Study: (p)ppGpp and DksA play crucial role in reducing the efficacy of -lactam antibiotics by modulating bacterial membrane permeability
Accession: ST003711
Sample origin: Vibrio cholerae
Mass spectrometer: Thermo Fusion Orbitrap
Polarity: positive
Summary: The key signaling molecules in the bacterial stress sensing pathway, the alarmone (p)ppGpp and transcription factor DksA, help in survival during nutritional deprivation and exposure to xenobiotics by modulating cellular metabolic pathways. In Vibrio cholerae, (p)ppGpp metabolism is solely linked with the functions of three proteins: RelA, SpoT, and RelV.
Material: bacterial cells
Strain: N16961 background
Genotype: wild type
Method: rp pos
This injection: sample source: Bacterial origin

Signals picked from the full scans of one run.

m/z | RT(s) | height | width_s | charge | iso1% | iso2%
223.1604 | 130 | 5.7e3 | 25 | - | - | -
428.3819 | 130 | 5.5e3 | 30 | - | - | -
142.1672 | 130 | 5.2e3 | 28 | - | - | -
246.0972 | 132 | 1.4e4 | 11 | - | - | -
259.2268 | 132 | 9.0e3 | 126 | - | - | -
237.1849 | 132 | 8.2e3 | 25 | - | - | -
241.2527 | 132 | 4.8e3 | 16 | - | - | -
228.0301 | 133 | 7.6e3 | 9 | - | - | -
181.9508 | 133 | 7.4e3 | 78 | - | - | -
136.1202 | 133 | 6.3e3 | 7 | - | - | -
175.0965 | 133 | 6.1e3 | 43 | - | - | -
158.1257 | 133 | 4.8e3 | 12 | - | - | -
122.0682 | 135 | 1.4e4 | 198 | - | - | -
129.0546 | 135 | 1.2e4 | 35 | - | - | -
111.0554 | 135 | 8.0e3 | 69 | - | - | -
272.2302 | 135 | 6.2e3 | 39 | - | - | -
125.0710 | 135 | 5.3e3 | 30 | - | - | -
124.1203 | 135 | 5.0e3 | 27 | - | - | -
165.1638 | 137 | 8.8e3 | 115 | - | - | -
226.1590 | 137 | 5.3e3 | 16 | - | - | -
161.1173 | 139 | 5.8e3 | 37 | - | - | -
106.9921 | 141 | 1.8e4 | 115 | - | - | -
229.2162 | 141 | 1.3e4 | 191 | - | - | -
197.1900 | 141 | 1.2e4 | 322 | - | - | -
125.0026 | 141 | 1.2e4 | 112 | - | - | -
239.1489 | 141 | 7.4e3 | 20 | - | - | -
267.0588 | 142 | 3.1e4 | 12 | - | - | -
391.1088 | 142 | 1.9e4 | 186 | - | - | -
100.1122 | 142 | 9.8e3 | 113 | - | - | -
151.0088 | 142 | 6.7e3 | 23 | - | - | -
300.2615 | 142 | 5.3e3 | 18 | - | - | -
113.0347 | 144 | 4.6e4 | 14 | - | - | -
245.0768 | 144 | 3.9e4 | 12 | - | - | -
107.0493 | 144 | 1.2e4 | 186 | - | - | -
184.9693 | 144 | 1.0e4 | 117 | - | - | -
316.1333 | 144 | 6.5e3 | 27 | - | - | -
307.1124 | 144 | 5.9e3 | 16 | - | - | -
151.9746 | 144 | 4.8e3 | 34 | - | - | -
278.5726 | 146 | 2.4e4 | 21 | - | - | -
329.0293 | 146 | 9.7e3 | 9 | - | - | -
303.1552 | 146 | 7.1e3 | 16 | - | - | -
331.2844 | 146 | 6.2e3 | 51 | - | - | -
139.1392 | 146 | 6.1e3 | 20 | - | - | -
161.1325 | 146 | 6.1e3 | 16 | - | - | -
112.0394 | 146 | 6.0e3 | 12 | - | - | -
191.1794 | 146 | 5.9e3 | 16 | - | - | -
278.1833 | 148 | 8.4e3 | 76 | - | - | -
128.1152 | 148 | 8.3e3 | 177 | - | - | -
104.0707 | 148 | 7.3e3 | 44 | - | - | -
231.1955 | 148 | 5.7e3 | 21 | - | - | -
110.0602 | 148 | 5.7e3 | 14 | - | - | -
201.1122 | 148 | 5.7e3 | 32 | - | - | -
159.1128 | 149 | 1.0e4 | 242 | - | - | -
193.1222 | 149 | 1.0e4 | 14 | - | - | -
173.0806 | 149 | 6.3e3 | 48 | - | - | -
431.0682 | 149 | 5.6e3 | 57 | - | - | -
150.0584 | 149 | 5.5e3 | 14 | - | - | -
136.9532 | 151 | 4.7e4 | 115 | - | - | -
164.9481 | 151 | 4.4e4 | 126 | - | - | -
163.9403 | 151 | 3.0e4 | 106 | - | - | -
134.9869 | 151 | 2.6e4 | 117 | - | - | -
176.9845 | 151 | 1.9e4 | 294 | - | - | -
77.0599 | 151 | 1.4e4 | 257 | - | - | -
225.2213 | 151 | 1.3e4 | 476 | - | - | -
259.1905 | 151 | 6.9e3 | 35 | - | - | -
101.0033 | 151 | 6.9e3 | 16 | - | - | -
302.1720 | 151 | 6.0e3 | 25 | - | - | -
468.1021 | 151 | 5.8e3 | 30 | - | - | -
138.0550 | 151 | 5.8e3 | 34 | - | - | -
267.1956 | 151 | 4.6e3 | 18 | - | - | -
105.0034 | 153 | 2.9e4 | 138 | - | - | -
165.1274 | 153 | 8.3e3 | 218 | - | - | -
218.1832 | 153 | 7.0e3 | 60 | - | - | -
535.1885 | 153 | 6.7e3 | 14 | - | - | -
158.0029 | 153 | 6.4e3 | 20 | - | - | -
299.1264 | 153 | 6.3e3 | 67 | - | - | -
141.0910 | 155 | 2.2e4 | 30 | - | - | -
163.1118 | 155 | 1.5e4 | 180 | - | - | -
265.2526 | 155 | 1.2e4 | 202 | - | - | -
193.1208 | 155 | 6.5e3 | 32 | - | - | -
241.2049 | 155 | 5.1e3 | 34 | - | - | -
197.1156 | 155 | 4.9e3 | 25 | - | - | -
120.9809 | 156 | 3.3e4 | 191 | - | - | -
174.1277 | 156 | 6.8e3 | 92 | - | - | -
203.1431 | 156 | 5.4e3 | 21 | - | - | -
372.1056 | 158 | 3.8e4 | 20 | - | - | -
129.0546 | 158 | 1.0e4 | 32 | - | - | -
237.1849 | 158 | 7.7e3 | 25 | - | - | -
223.0966 | 158 | 6.1e3 | 46 | - | - | -
139.9633 | 158 | 5.6e3 | 14 | - | - | -
375.1017 | 158 | 5.6e3 | 21 | - | - | -
141.0139 | 158 | 5.6e3 | 20 | - | - | -
175.9767 | 158 | 5.4e3 | 23 | - | - | -
195.9665 | 160 | 1.5e4 | 147 | - | - | -
201.1849 | 160 | 9.9e3 | 184 | - | - | -
83.0493 | 160 | 7.9e3 | 135 | - | - | -
139.0390 | 160 | 7.1e3 | 74 | - | - | -
521.1364 | 160 | 6.8e3 | 44 | - | - | -
226.0975 | 160 | 6.4e3 | 16 | - | - | -
449.1214 | 160 | 5.9e3 | 18 | - | - | -
146.9376 | 162 | 2.9e4 | 136 | - | - | -
143.9591 | 162 | 1.3e4 | 269 | - | - | -
105.9349 | 162 | 9.6e3 | 117 | - | - | -
74.0683 | 162 | 7.6e3 | 165 | - | - | -
131.0340 | 162 | 7.0e3 | 14 | - | - | -
179.1794 | 162 | 6.9e3 | 81 | - | - | -
112.0839 | 162 | 6.6e3 | 12 | - | - | -
145.0860 | 162 | 6.3e3 | 27 | - | - | -
158.9740 | 162 | 6.1e3 | 41 | - | - | -
182.9852 | 162 | 4.7e3 | 18 | - | - | -
152.9975 | 164 | 2.2e4 | 124 | - | - | -
110.1046 | 164 | 1.1e4 | 244 | - | - | -
153.9560 | 164 | 7.0e3 | 48 | - | - | -
175.1482 | 164 | 6.5e3 | 32 | - | - | -
241.1799 | 164 | 6.3e3 | 21 | - | - | -
112.0758 | 164 | 5.7e3 | 23 | - | - | -
115.0867 | 164 | 4.8e3 | 14 | - | - | -
165.0910 | 165 | 4.3e4 | 150 | - | - | -
90.9478 | 165 | 2.6e4 | 133 | - | - | -
135.9454 | 165 | 2.4e4 | 108 | - | - | -
167.9716 | 165 | 1.7e4 | 140 | - | - | -
143.0339 | 165 | 7.1e3 | 55 | - | - | -
213.0394 | 165 | 5.8e3 | 12 | - | - | -
163.0754 | 165 | 5.2e3 | 12 | - | - | -
272.2666 | 165 | 4.6e3 | 16 | - | - | -
285.2426 | 165 | 4.2e3 | 16 | - | - | -
255.2683 | 167 | 1.7e4 | 189 | - | - | -
123.0441 | 167 | 1.4e4 | 87 | - | - | -
231.0500 | 167 | 7.8e3 | 23 | - | - | -
165.0547 | 169 | 3.0e4 | 12 | - | - | -
136.0758 | 169 | 2.2e4 | 14 | - | - | -
86.9929 | 169 | 1.9e4 | 136 | - | - | -
176.0376 | 169 | 1.7e4 | 11 | - | - | -
225.1485 | 169 | 7.1e3 | 48 | - | - | -
81.0449 | 169 | 5.1e3 | 25 | - | - | -
91.0544 | 169 | 4.9e3 | 19 | - | - | -
141.0909 | 171 | 2.0e4 | 7 | - | - | -
151.1482 | 171 | 1.3e4 | 335 | - | - | -
253.0319 | 171 | 1.0e4 | 28 | - | - | -
125.9611 | 171 | 5.6e3 | 37 | - | - | -
428.3819 | 171 | 5.1e3 | 18 | - | - | -
224.0670 | 172 | 2.3e4 | 189 | - | - | -
213.9227 | 172 | 7.5e3 | 50 | - | - | -
300.0613 | 172 | 6.5e3 | 103 | - | - | -
200.9723 | 172 | 5.7e3 | 83 | - | - | -
194.1468 | 172 | 5.4e3 | 11 | - | - | -
286.2822 | 174 | 8.8e3 | 108 | - | - | -
172.9924 | 174 | 7.6e3 | 83 | - | - | -
237.1848 | 174 | 7.3e3 | 14 | - | - | -
161.1173 | 174 | 5.5e3 | 18 | - | - | -
193.1223 | 176 | 1.0e4 | 35 | - | - | -
191.1794 | 176 | 7.0e3 | 16 | - | - | -
142.0863 | 176 | 6.6e3 | 60 | - | - | -
463.1458 | 178 | 2.1e4 | 393 | - | - | -
243.2319 | 178 | 7.6e3 | 131 | - | - | -
175.9606 | 178 | 5.9e3 | 30 | - | - | -
195.1012 | 178 | 5.8e3 | 19 | - | - | -
259.0926 | 180 | 1.3e4 | 12 | - | - | -
356.0692 | 180 | 1.2e4 | 186 | - | - | -
104.0343 | 180 | 7.3e3 | 18 | - | - | -
133.1012 | 181 | 2.0e4 | 14 | - | - | -
463.1309 | 181 | 1.7e4 | 358 | - | - | -
316.1333 | 181 | 9.2e3 | 66 | - | - | -
369.3518 | 181 | 6.1e3 | 23 | - | - | -
323.0640 | 183 | 2.6e4 | 18 | - | - | -
298.0861 | 183 | 1.2e4 | 188 | - | - | -
345.0460 | 183 | 8.4e3 | 12 | - | - | -
130.1308 | 183 | 6.7e3 | 27 | - | - | -
207.0764 | 183 | 6.5e3 | 12 | - | - | -
334.0430 | 183 | 5.6e3 | 12 | - | - | -
248.0765 | 185 | 3.0e4 | 12 | - | - | -
171.1744 | 185 | 1.7e4 | 188 | - | - | -
142.1672 | 185 | 6.4e3 | 58 | - | - | -
430.0888 | 185 | 6.3e3 | 9 | - | - | -
136.1203 | 185 | 5.6e3 | 19 | - | - | -
270.0585 | 187 | 1.1e4 | 7 | - | - | -
189.9923 | 187 | 8.4e3 | 145 | - | - | -
142.1308 | 187 | 6.8e3 | 12 | - | - | -
116.9474 | 187 | 6.3e3 | 92 | - | - | -
112.0757 | 187 | 5.7e3 | 9 | - | - | -
223.1604 | 187 | 5.4e3 | 12 | - | - | -
613.1594 | 188 | 5.1e4 | 21 | 1 | 23 | -
308.0813 | 188 | 4.7e4 | 21 | 2 | 19 | -
249.1850 | 188 | 2.0e4 | 189 | - | - | -
227.2370 | 188 | 1.7e4 | 177 | - | - | -
235.2461 | 188 | 1.6e4 | 191 | - | - | -
93.0700 | 188 | 1.2e4 | 182 | - | - | -
131.1067 | 188 | 7.6e3 | 163 | - | - | -
128.1070 | 188 | 7.4e3 | 103 | - | - | -
145.0860 | 188 | 6.0e3 | 9 | - | - | -
72.9373 | 188 | 5.9e3 | 55 | - | - | -
70.0653 | 188 | 5.8e3 | 11 | - | - | -
220.0638 | 190 | 3.6e4 | 12 | - | - | -
107.9505 | 190 | 1.0e4 | 133 | - | - | -
273.1673 | 190 | 7.5e3 | 82 | - | - | -
119.0703 | 190 | 6.7e3 | 39 | - | - | -
165.0910 | 192 | 4.0e4 | 90 | - | - | -
97.0649 | 192 | 2.2e4 | 453 | - | - | -
154.0839 | 192 | 1.7e4 | 7 | - | - | -
406.3529 | 192 | 1.6e4 | 7 | - | - | -
